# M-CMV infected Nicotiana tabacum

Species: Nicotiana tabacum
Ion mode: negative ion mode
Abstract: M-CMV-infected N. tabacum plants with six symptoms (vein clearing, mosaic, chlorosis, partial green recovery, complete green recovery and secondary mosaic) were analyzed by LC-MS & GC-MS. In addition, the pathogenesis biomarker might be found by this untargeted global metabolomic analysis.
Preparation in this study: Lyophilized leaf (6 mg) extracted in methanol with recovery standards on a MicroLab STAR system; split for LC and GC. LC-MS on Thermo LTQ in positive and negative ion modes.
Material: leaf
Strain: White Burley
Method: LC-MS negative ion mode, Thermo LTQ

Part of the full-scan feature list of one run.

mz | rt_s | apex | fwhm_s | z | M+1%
568.2 | 40 | 3.0e3 | 2 | - | -
594.9 | 40 | 2.9e3 | 2 | - | -
758.9 | 40 | 2.7e3 | 5 | - | -
377.1 | 40 | 2.6e3 | 4 | - | -
431.9 | 40 | 2.5e3 | 5 | - | -
307.1 | 40 | 2.4e3 | 4 | - | -
444.0 | 40 | 2.4e3 | 3 | - | -
588.0 | 40 | 2.4e3 | 4 | - | -
532.9 | 40 | 2.1e3 | 4 | - | -
827.7 | 40 | 1.8e3 | 5 | - | -
932.6 | 40 | 1.8e3 | 2 | - | -
456.2 | 40 | 1.6e3 | 9 | - | -
880.4 | 40 | 1.4e3 | 5 | - | -
553.9 | 40 | 1.1e3 | 2 | - | -
284.3 | 41 | 4.2e3 | 4 | - | -
342.1 | 41 | 4.2e3 | 3 | - | -
308.0 | 41 | 4.1e3 | 3 | - | -
395.1 | 41 | 4.1e3 | 3 | - | -
379.1 | 41 | 4.0e3 | 5 | - | -
402.9 | 41 | 4.0e3 | 4 | - | -
177.1 | 41 | 3.9e3 | 10 | - | -
628.9 | 41 | 3.6e3 | 4 | - | -
591.0 | 41 | 3.4e3 | 4 | - | -
343.1 | 41 | 3.3e3 | 3 | - | -
613.1 | 41 | 3.1e3 | 2 | - | -
298.1 | 41 | 3.0e3 | 3 | - | -
449.8 | 41 | 2.9e3 | 4 | - | -
271.1 | 41 | 2.9e3 | 5 | - | -
369.0 | 41 | 2.8e3 | 5 | - | -
244.1 | 41 | 2.6e3 | 6 | - | -
852.5 | 41 | 2.6e3 | 4 | - | -
833.5 | 41 | 2.5e3 | 3 | - | -
736.8 | 41 | 2.4e3 | 4 | - | -
528.0 | 41 | 2.4e3 | 5 | - | -
752.0 | 41 | 2.3e3 | 5 | - | -
596.1 | 41 | 2.2e3 | 2 | - | -
728.8 | 41 | 2.1e3 | 7 | - | -
760.7 | 41 | 1.9e3 | 4 | - | -
622.2 | 41 | 1.8e3 | 5 | - | -
627.9 | 41 | 1.6e3 | 4 | - | -
899.6 | 41 | 1.6e3 | 3 | - | -
530.1 | 41 | 1.6e3 | 5 | - | -
658.1 | 41 | 1.5e3 | 4 | - | -
694.9 | 41 | 1.3e3 | 5 | - | -
621.1 | 41 | 1.3e3 | 4 | - | -
397.0 | 41 | 3.8e3 | 2 | - | -
387.9 | 41 | 3.7e3 | 3 | - | -
272.1 | 41 | 3.4e3 | 3 | - | -
144.2 | 41 | 3.3e3 | 2 | - | -
230.1 | 41 | 3.0e3 | 2 | - | -
434.0 | 41 | 2.8e3 | 7 | - | -
513.9 | 41 | 2.2e3 | 4 | - | -
619.1 | 41 | 2.1e3 | 3 | - | -
419.1 | 41 | 1.9e3 | 5 | - | -
604.1 | 41 | 1.8e3 | 4 | - | -
273.0 | 41 | 1.7e3 | 7 | - | -
358.1 | 41 | 1.7e3 | 5 | - | -
398.1 | 41 | 1.7e3 | 7 | - | -
606.1 | 41 | 1.5e3 | 3 | - | -
240.1 | 41 | 1.2e3 | 7 | - | -
425.9 | 42 | 3.4e3 | 3 | - | -
150.1 | 42 | 3.0e3 | 6 | - | -
435.0 | 42 | 2.8e3 | 7 | - | -
326.0 | 42 | 2.8e3 | 3 | - | -
214.4 | 42 | 2.4e3 | 3 | - | -
427.0 | 42 | 2.3e3 | 2 | - | -
490.9 | 42 | 2.2e3 | 6 | - | -
289.0 | 42 | 2.0e3 | 4 | - | -
428.0 | 42 | 1.9e3 | 3 | - | -
170.2 | 42 | 1.9e3 | 4 | - | -
526.9 | 42 | 1.9e3 | 5 | - | -
476.0 | 42 | 1.8e3 | 5 | - | -
351.1 | 42 | 1.8e3 | 3 | - | -
521.1 | 42 | 1.6e3 | 6 | - | -
633.0 | 42 | 1.5e3 | 5 | - | -
550.1 | 42 | 1.3e3 | 6 | - | -
352.1 | 42 | 1.2e3 | 7 | - | -
315.0 | 42 | 4.0e3 | 3 | - | -
228.1 | 42 | 3.9e3 | 3 | - | -
321.1 | 42 | 3.7e3 | 3 | - | -
726.1 | 42 | 2.0e3 | 2 | - | -
381.8 | 42 | 1.6e3 | 4 | - | -
467.0 | 42 | 1.5e3 | 4 | - | -
523.9 | 42 | 1.5e3 | 6 | - | -
329.1 | 42 | 1.5e3 | 6 | - | -
576.1 | 42 | 1.3e3 | 3 | - | -
612.2 | 42 | 1.1e3 | 4 | - | -
196.1 | 42 | 1.1e3 | 3 | - | -
685.1 | 42 | 1.0e3 | 2 | - | -
282.0 | 42 | 9.6e2 | 7 | - | -
207.0 | 43 | 2.7e3 | 5 | - | -
401.9 | 43 | 2.5e3 | 2 | - | -
570.2 | 43 | 2.1e3 | 2 | - | -
338.1 | 43 | 2.0e3 | 4 | - | -
156.2 | 43 | 1.8e3 | 6 | - | -
385.0 | 43 | 1.8e3 | 3 | - | -
541.0 | 43 | 1.4e3 | 3 | - | -
611.1 | 43 | 1.2e3 | 5 | - | -
390.1 | 43 | 1.2e3 | 6 | - | -
489.8 | 43 | 1.1e3 | 6 | - | -
541.8 | 43 | 9.9e2 | 7 | - | -
714.3 | 43 | 6.9e2 | 5 | - | -
182.0 | 43 | 3.1e3 | 5 | - | -
278.1 | 43 | 2.9e3 | 4 | - | -
502.0 | 43 | 2.0e3 | 2 | - | -
155.2 | 43 | 1.9e3 | 5 | - | -
482.1 | 43 | 1.7e3 | 5 | - | -
543.2 | 43 | 1.5e3 | 3 | - | -
578.1 | 43 | 1.3e3 | 5 | - | -
424.8 | 43 | 1.2e3 | 5 | - | -
436.0 | 43 | 1.2e3 | 5 | - | -
501.1 | 43 | 1.2e3 | 4 | - | -
257.8 | 43 | 1.1e3 | 6 | - | -
645.1 | 43 | 1.1e3 | 4 | - | -
616.0 | 43 | 8.2e2 | 4 | - | -
356.3 | 44 | 2.8e3 | 4 | - | -
256.2 | 44 | 2.4e3 | 7 | - | -
594.0 | 44 | 1.6e3 | 2 | - | -
503.2 | 44 | 1.3e3 | 3 | - | -
555.0 | 44 | 1.2e3 | 5 | - | -
354.1 | 44 | 4.4e3 | 4 | - | -
316.9 | 44 | 2.5e3 | 6 | - | -
297.0 | 44 | 2.2e3 | 5 | - | -
300.0 | 44 | 2.1e3 | 4 | - | -
497.4 | 44 | 2.0e3 | 3 | - | -
499.0 | 44 | 1.7e3 | 5 | - | -
172.2 | 44 | 1.7e3 | 6 | - | -
559.0 | 44 | 1.4e3 | 4 | - | -
394.1 | 44 | 1.2e3 | 3 | - | -
258.1 | 44 | 1.0e3 | 6 | - | -
357.0 | 45 | 4.3e3 | 3 | - | -
189.1 | 45 | 3.1e3 | 3 | - | -
256.9 | 45 | 2.8e3 | 7 | - | -
438.2 | 45 | 2.7e3 | 5 | - | -
290.1 | 45 | 1.9e3 | 4 | - | -
537.5 | 45 | 1.8e3 | 4 | - | -
197.1 | 45 | 1.7e3 | 10 | - | -
392.1 | 45 | 1.7e3 | 7 | - | -
533.1 | 45 | 1.7e3 | 5 | - | -
500.1 | 45 | 1.6e3 | 5 | - | -
427.1 | 45 | 1.2e3 | 4 | - | -
429.0 | 45 | 1.1e3 | 3 | - | -
580.0 | 45 | 1.1e3 | 3 | - | -
677.9 | 45 | 1.0e3 | 4 | - | -
444.1 | 45 | 9.0e2 | 4 | - | -
664.1 | 45 | 8.1e2 | 4 | - | -
294.1 | 45 | 4.9e3 | 3 | - | -
461.0 | 45 | 3.5e3 | 3 | - | -
478.0 | 45 | 3.3e3 | 4 | - | -
492.9 | 45 | 3.2e3 | 2 | 1 | 50
473.3 | 45 | 2.7e3 | 3 | - | -
439.1 | 45 | 2.2e3 | 5 | - | -
462.0 | 45 | 1.9e3 | 5 | - | -
509.0 | 45 | 1.8e3 | 5 | - | -
516.0 | 45 | 1.7e3 | 5 | - | -
421.7 | 45 | 1.6e3 | 6 | - | -
451.0 | 45 | 1.5e3 | 7 | - | -
190.2 | 45 | 1.4e3 | 6 | - | -
495.0 | 45 | 1.4e3 | 7 | - | -
574.9 | 45 | 1.4e3 | 4 | - | -
592.9 | 45 | 1.3e3 | 6 | - | -
487.0 | 45 | 1.2e3 | 3 | - | -
407.3 | 45 | 1.1e3 | 3 | - | -
434.8 | 45 | 9.5e2 | 4 | - | -
446.2 | 45 | 8.2e2 | 4 | - | -
620.9 | 45 | 7.8e2 | 3 | - | -
666.2 | 45 | 7.0e2 | 4 | - | -
654.2 | 45 | 7.0e2 | 2 | - | -
768.0 | 45 | 6.9e2 | 3 | - | -
791.9 | 45 | 5.2e2 | 4 | - | -
353.0 | 46 | 3.6e3 | 4 | - | -
316.1 | 46 | 3.5e3 | 3 | - | -
334.9 | 46 | 3.3e3 | 3 | - | -
291.1 | 46 | 3.1e3 | 3 | - | -
391.0 | 46 | 2.2e3 | 5 | - | -
553.0 | 46 | 2.1e3 | 4 | 1 | 53
535.0 | 46 | 1.9e3 | 3 | - | -
483.0 | 46 | 1.7e3 | 6 | - | -
492.4 | 46 | 1.7e3 | 5 | - | -
296.2 | 46 | 1.6e3 | 4 | - | -
376.1 | 46 | 1.5e3 | 7 | - | -
332.9 | 46 | 1.4e3 | 5 | - | -
313.1 | 46 | 1.3e3 | 6 | - | -
502.8 | 46 | 1.3e3 | 7 | - | -
675.2 | 46 | 1.1e3 | 3 | - | -
599.9 | 46 | 1.1e3 | 2 | - | -
630.0 | 46 | 1.0e3 | 4 | - | -
505.7 | 46 | 9.6e2 | 3 | - | -
698.4 | 46 | 8.5e2 | 3 | - | -
800.6 | 46 | 8.5e2 | 3 | - | -
581.9 | 46 | 5.4e2 | 5 | - | -
536.4 | 46 | 2.2e3 | 7 | - | -
274.2 | 46 | 2.1e3 | 6 | - | -
549.1 | 46 | 1.6e3 | 3 | - | -
202.1 | 46 | 1.6e3 | 7 | - | -
432.3 | 46 | 1.3e3 | 2 | - | -
690.8 | 46 | 7.4e2 | 4 | - | -
159.1 | 47 | 3.4e3 | 7 | - | -
200.3 | 47 | 1.6e3 | 7 | - | -
276.1 | 47 | 1.5e3 | 5 | - | -
